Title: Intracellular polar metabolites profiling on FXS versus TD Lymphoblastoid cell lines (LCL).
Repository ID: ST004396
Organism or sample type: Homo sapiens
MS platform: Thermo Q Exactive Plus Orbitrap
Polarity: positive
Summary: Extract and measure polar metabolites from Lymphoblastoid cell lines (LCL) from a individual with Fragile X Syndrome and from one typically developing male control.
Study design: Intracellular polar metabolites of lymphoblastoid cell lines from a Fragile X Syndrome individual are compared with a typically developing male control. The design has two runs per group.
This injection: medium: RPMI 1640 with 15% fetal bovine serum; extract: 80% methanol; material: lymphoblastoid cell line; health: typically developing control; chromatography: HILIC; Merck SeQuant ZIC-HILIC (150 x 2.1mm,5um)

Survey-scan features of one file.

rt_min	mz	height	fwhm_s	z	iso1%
8.63	171.076	3.6e6	11	1	8
8.63	262.050	2.8e6	23	1	5
8.63	131.053	2.2e6	11	1	13
8.63	106.050	7.6e5	13	-	-
8.63	222.029	6.5e5	18	-	-
8.65	206.055	3.5e6	18	1	6
8.65	184.062	1.1e6	13	-	-
8.65	216.063	7.9e5	13	-	-
8.65	184.089	6.5e5	17	-	-
8.65	184.055	4.8e5	14	-	-
8.65	119.061	4.0e5	121	-	-
8.67	156.042	1.2e6	13	-	-
8.70	184.073	4.0e8	16	1	6
8.70	339.108	1.5e6	11	1	10
8.70	395.161	1.4e6	18	-	-
8.70	185.071	1.2e6	14	1	10
8.70	125.000	1.0e6	16	-	-
8.70	98.984	5.4e5	10	-	-
8.70	378.124	4.6e5	7	2	37
8.72	367.139	4.2e7	11	1	11
8.72	86.097	1.6e6	6	-	-
8.72	389.121	1.3e6	11	1	10
8.72	550.205	9.6e5	9	-	-
8.72	427.106	9.2e5	14	1	16
8.72	582.210	4.2e5	13	-	-
8.77	184.053	3.8e5	13	-	-
8.79	176.103	8.3e5	13	1	8
8.79	162.076	5.6e5	10	-	-
8.81	134.045	4.2e6	11	1	4
8.81	159.077	5.3e5	13	-	-
8.84	88.040	6.3e5	11	-	-
8.86	147.076	1.8e6	26	-	-
8.86	84.045	8.7e5	9	-	-
8.89	90.092	8.9e5	6	-	-
8.91	74.097	3.3e6	27	-	-
8.93	428.036	1.5e6	13	1	14
8.96	192.032	4.9e5	13	1	9
8.98	104.107	4.9e6	14	-	-
9.03	74.097	3.8e6	15	-	-
9.03	104.071	6.1e5	13	-	-
